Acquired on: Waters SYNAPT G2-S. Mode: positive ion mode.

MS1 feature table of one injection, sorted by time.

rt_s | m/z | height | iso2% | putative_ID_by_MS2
777 | 592.2619 | 3.2e4 | - |
777 | 552.2693 | 3.1e4 | - |
781 | 522.3542 | 7.4e6 | 6 | C26H53NO7P+
781 | 544.3351 | 6.6e5 | - |
781 | 504.3426 | 2.5e5 | - |
781 | 560.3089 | 1.4e5 | - |
781 | 546.2805 | 1.1e5 | - |
781 | 485.2620 | 5.7e4 | - |
781 | 528.2696 | 2.9e4 | - |
781 | 568.2627 | 2.1e4 | - |
781 | 106.0503 | 1.6e4 | - |
785 | 482.3587 | 4.9e5 | - |
785 | 480.3431 | 1.2e5 | - |
785 | 732.5425 | 7.4e4 | - |
785 | 776.5685 | 2.5e4 | - |
785 | 404.2447 | 1.8e4 | - |
790 | 510.3535 | 2.2e6 | - |
790 | 532.3354 | 3.1e5 | - |
790 | 764.5190 | 2.4e5 | 21 | PE 38:6, C43H74NO8P [M+H]+
790 | 548.3687 | 1.6e5 | 6 |
790 | 530.3562 | 1.4e5 | - |
790 | 623.5006 | 5.1e4 | 10 |
790 | 786.5006 | 3.4e4 | - |
790 | 462.2652 | 2.8e4 | - |
790 | 570.3506 | 2.6e4 | - |
790 | 480.2762 | 1.6e4 | - |
794 | 756.5503 | 5.3e5 | 10 | C42H78NO8P [M+H]+
794 | 780.5494 | 2.1e5 | - |
794 | 790.5345 | 1.2e5 | 16 |
794 | 802.5324 | 6.1e4 | - |
794 | 361.2727 | 5.7e4 | - |
794 | 794.5072 | 3.8e4 | - |
794 | 730.5346 | 3.5e4 | - |
794 | 649.5159 | 2.2e4 | - |
794 | 812.5163 | 2.0e4 | - |
799 | 782.5655 | 7.4e5 | 11 |
799 | 536.1633 | 3.8e5 | 34 |
799 | 281.0506 | 1.6e5 | 15 |
799 | 536.3689 | 1.1e5 | - |
799 | 415.0353 | 7.1e4 | 26 |
799 | 503.1055 | 6.1e4 | 34 |
799 | 519.1366 | 5.6e4 | 34 |
799 | 820.5224 | 5.3e4 | - |
799 | 311.2362 | 2.5e4 | - |
799 | 558.3502 | 2.3e4 | - |
799 | 646.4524 | 1.7e4 | - |
799 | 341.0168 | 1.6e4 | - |
802 | 184.0735 | 1.1e6 | - |
802 | 125.0002 | 3.8e4 | - |
802 | 287.2358 | 3.7e4 | - |
802 | 768.5491 | 2.5e4 | - |
802 | 269.2256 | 1.9e4 | - |
808 | 482.3223 | 2.5e6 | - |
808 | 464.3117 | 8.9e5 | - |
808 | 341.3039 | 6.7e5 | - |
808 | 504.3038 | 6.4e5 | - |
808 | 520.2773 | 1.3e5 | - |
808 | 310.3096 | 7.0e4 | - |
808 | 790.5840 | 2.9e4 | - |
808 | 794.5643 | 2.4e4 | - |
808 | 746.5577 | 2.0e4 | - |
808 | 702.5309 | 1.6e4 | - |
811 | 524.3698 | 8.8e6 | 9 | LPC 18:0, C26H54NO7P [M+H]+
811 | 506.3584 | 5.1e5 | 4 |
811 | 104.1073 | 1.7e5 | - |
815 | 546.3508 | 2.5e6 | 4 |
815 | 562.3246 | 4.5e5 | 9 |
815 | 487.2776 | 1.5e5 | - |
815 | 337.2729 | 2.9e4 | - |
815 | 245.2262 | 2.1e4 | - |
820 | 550.3844 | 3.6e5 | 8 | LPC 20:1, C28H56NO7P [M+H]+
820 | 650.4364 | 1.2e5 | - |
820 | 572.3660 | 1.0e5 | 17 |
820 | 588.3409 | 2.4e4 | - |
824 | 806.5655 | 5.8e6 | 14 | C46H80NO8P [M+H]+
824 | 603.2904 | 1.6e5 | 7 |
824 | 269.2260 | 8.2e4 | - |
824 | 672.4195 | 4.8e4 | 19 |
824 | 361.2725 | 4.7e4 | - |
824 | 822.5604 | 3.7e4 | 30 |
824 | 621.3002 | 2.5e4 | 15 |
824 | 585.2799 | 2.1e4 | - |
824 | 287.2360 | 2.1e4 | - |
829 | 828.5479 | 4.8e6 | 14 |
829 | 832.5810 | 7.8e5 | 12 | PC 40:7, C48H82NO8P [M+H]+
829 | 844.5218 | 7.4e5 | 19 |
829 | 778.5335 | 3.8e5 | - |
829 | 643.2825 | 1.3e5 | - |
829 | 769.4744 | 1.3e5 | 14 |
829 | 800.5162 | 1.3e5 | - |
829 | 518.3196 | 4.9e4 | - |
829 | 645.4819 | 2.7e4 | - |
829 | 659.2562 | 2.6e4 | 16 |
829 | 785.4483 | 2.3e4 | 24 |
829 | 752.5173 | 2.3e4 | - |
829 | 702.4661 | 2.2e4 | - |
829 | 680.4818 | 2.0e4 | - |
833 | 535.2490 | 1.7e4 | - |
838 | 762.5030 | 1.4e5 | - | PE 38:7, C43H72NO8P [M+H]+
838 | 784.4852 | 4.3e4 | - |
838 | 812.5017 | 3.7e4 | - |
838 | 621.4850 | 3.4e4 | - |
838 | 791.5250 | 3.0e4 | - |
838 | 814.5302 | 2.1e4 | - |
838 | 665.2642 | 1.7e4 | - |
841 | 538.3844 | 1.8e5 | 6 | LPC 19:0, C27H56NO7P [M+H]+
841 | 510.3893 | 4.2e4 | - |
841 | 816.5370 | 4.1e4 | - |
841 | 664.5070 | 2.1e4 | - |
845 | 809.6128 | 3.2e4 | - |
850 | 579.2670 | 8.2e4 | 7 |
850 | 539.2748 | 5.5e4 | - |
850 | 385.2724 | 4.1e4 | - |
850 | 521.2643 | 3.1e4 | - |
850 | 557.2848 | 2.2e4 | - |
850 | 728.5183 | 1.7e4 | - |
850 | 595.2403 | 1.6e4 | - |
854 | 826.5316 | 8.1e5 | - |
854 | 800.5159 | 1.6e5 | - | C44H76NNaO8P+
854 | 560.3660 | 1.2e5 | 7 |
854 | 776.5162 | 1.0e5 | - |
854 | 546.3506 | 9.7e4 | - |
854 | 611.3617 | 5.0e4 | - |
854 | 794.5071 | 4.5e4 | - |
854 | 816.4898 | 3.3e4 | - |
854 | 532.3711 | 3.2e4 | - |
854 | 810.5037 | 3.2e4 | - |
854 | 601.2483 | 3.1e4 | - |
854 | 767.4583 | 2.9e4 | - |
854 | 795.5007 | 2.8e4 | - |
854 | 576.3399 | 2.3e4 | - |
854 | 518.3197 | 2.2e4 | - |
854 | 792.4897 | 2.1e4 | - |
854 | 750.5021 | 2.0e4 | - |
854 | 798.5569 | 1.9e4 | - |
854 | 700.4512 | 1.8e4 | - |
859 | 842.5052 | 1.5e5 | - |
859 | 550.6259 | 1.2e5 | - |
859 | 802.5309 | 1.1e5 | - |
859 | 754.5342 | 9.9e4 | - |
859 | 434.2339 | 6.4e4 | - |
859 | 478.1978 | 3.3e4 | - |
859 | 456.2157 | 3.0e4 | - |
859 | 309.2202 | 1.7e4 | - |
863 | 799.5538 | 1.3e5 | - |
863 | 565.3897 | 3.0e4 | - |
863 | 778.4736 | 1.8e4 | - |
868 | 766.5339 | 2.0e5 | 12 |
868 | 740.5183 | 1.8e5 | 12 |
868 | 536.1629 | 1.3e5 | 33 |
868 | 762.5007 | 6.4e4 | - |
868 | 788.5175 | 6.1e4 | - |
868 | 281.0503 | 5.8e4 | 16 |
868 | 599.5003 | 5.6e4 | 12 |
868 | 625.5147 | 4.7e4 | - |
868 | 337.2724 | 2.2e4 | - |
868 | 531.2668 | 2.1e4 | - |
868 | 415.0350 | 2.0e4 | - |
868 | 519.1361 | 2.0e4 | - |
868 | 503.1052 | 2.0e4 | - |
868 | 473.2639 | 2.0e4 | - |
872 | 744.5496 | 6.7e4 | 13 |
872 | 770.5650 | 5.1e4 | 14 | C43H81NO8P+
872 | 671.4310 | 2.0e4 | - |
872 | 804.4903 | 1.9e4 | - |
875 | 830.5645 | 8.4e5 | - |
875 | 738.5027 | 5.7e4 | - |
875 | 760.4852 | 2.0e4 | - |
875 | 693.5265 | 2.0e4 | - |
875 | 597.4849 | 1.7e4 | - |
884 | 731.4106 | 1.5e4 | - |
889 | 782.5653 | 3.9e6 | 11 |
889 | 552.3997 | 8.1e4 | 7 | LPC 20:0, C28H58NO7P [M+H]+
893 | 808.5805 | 7.8e5 | 11 |
898 | 804.5478 | 2.8e6 | - |
898 | 820.5212 | 6.1e5 | 17 |
898 | 802.5318 | 3.5e5 | - |
898 | 846.5359 | 1.2e5 | 20 |
898 | 745.4736 | 8.1e4 | 12 |
898 | 574.3816 | 5.4e4 | - |
898 | 776.5162 | 4.9e4 | - |
898 | 467.2031 | 4.9e4 | - |
898 | 635.5213 | 3.5e4 | 15 |
898 | 593.5110 | 3.2e4 | 9 |
898 | 812.5370 | 2.8e4 | 32 |
898 | 483.1767 | 2.7e4 | - |
898 | 771.4902 | 1.9e4 | - |
898 | 761.4481 | 1.8e4 | - |
898 | 621.4830 | 1.7e4 | - |
898 | 743.4610 | 1.6e4 | - |
902 | 739.5059 | 4.7e4 | - |
902 | 738.5020 | 4.7e4 | - |
902 | 790.5552 | 2.4e4 | - |
902 | 760.4843 | 1.6e4 | - |
902 | 597.4843 | 1.6e4 | - |
905 | 838.6305 | 2.1e4 | - |
911 | 578.4105 | 1.2e5 | - |
911 | 566.3916 | 1.8e4 | - |
911 | 722.5473 | 1.6e4 | - |
911 | 840.5670 | 1.5e4 | - |
914 | 791.5558 | 3.0e5 | 12 |
914 | 769.5429 | 2.8e5 | - |
914 | 716.5186 | 5.8e4 | 14 |
914 | 814.5675 | 4.4e4 | - |
914 | 742.5344 | 3.5e4 | - |
914 | 575.5004 | 2.9e4 | - |
914 | 818.5656 | 2.5e4 | - |
914 | 820.5791 | 2.5e4 | - |
919 | 806.5646 | 7.4e5 | - | C46H80NO8P [M+H]+
919 | 704.5100 | 2.0e5 | - |
919 | 828.5464 | 1.3e5 | - |
919 | 844.5219 | 7.7e4 | - |
919 | 385.2723 | 7.5e4 | 6 |
919 | 695.4946 | 2.5e4 | - |
919 | 480.2758 | 2.0e4 | - |
923 | 732.5493 | 2.5e5 | 10 |
923 | 730.5343 | 1.5e5 | - |
923 | 849.5026 | 1.3e5 | - |
923 | 831.4924 | 8.7e4 | - |
923 | 700.2308 | 2.4e4 | 54 |
923 | 355.0688 | 2.1e4 | 22 |
928 | 780.5490 | 1.6e6 | - | C42H80NNaO8P+
928 | 818.5057 | 1.3e5 | - |
928 | 339.2882 | 9.7e4 | - |
928 | 533.2828 | 5.0e4 | - |
928 | 475.2799 | 4.4e4 | - |
928 | 752.5162 | 3.6e4 | - |
928 | 770.5046 | 3.5e4 | 17 |
928 | 768.4901 | 2.3e4 | - |
932 | 758.5653 | 2.5e6 | 10 | C42H81NO8P+
932 | 796.5212 | 5.5e5 | 16 |
932 | 756.5497 | 4.4e5 | - |
932 | 643.2818 | 1.3e5 | 24 |
932 | 778.5317 | 1.3e5 | - |
932 | 785.5832 | 1.1e5 | - |
932 | 848.5339 | 9.5e4 | - |
932 | 313.2728 | 8.9e4 | - |
932 | 794.5055 | 8.8e4 | - |
932 | 595.2826 | 8.7e4 | - |
932 | 621.2985 | 7.9e4 | 24 |
932 | 822.5367 | 6.8e4 | 16 |
932 | 537.2795 | 4.1e4 | - |
932 | 665.2638 | 3.3e4 | - |
932 | 555.2899 | 3.3e4 | - |
932 | 617.2639 | 3.1e4 | - |
932 | 563.2952 | 3.0e4 | - |
932 | 659.2531 | 3.0e4 | - |
932 | 581.3055 | 2.7e4 | - |
932 | 721.4742 | 2.5e4 | - |
932 | 611.2569 | 1.7e4 | - |
932 | 737.4472 | 1.6e4 | - |
932 | 463.2189 | 1.6e4 | - |
936 | 603.2899 | 1.3e5 | 19 |
936 | 764.5182 | 6.6e4 | - | PE 38:6, C43H74NO8P [M+H]+
936 | 361.2722 | 3.9e4 | - |
936 | 786.5006 | 2.1e4 | - |
936 | 623.5003 | 1.7e4 | - |
936 | 269.2255 | 1.6e4 | - |
941 | 570.2790 | 1.5e4 | - |
944 | 341.3037 | 4.8e4 | - |
944 | 526.3113 | 1.9e4 | - |
958 | 814.2712 | 2.1e4 | - |
958 | 814.4042 | 1.9e4 | - |
958 | 814.2039 | 1.6e4 | - |
958 | 763.5074 | 1.5e4 | - |
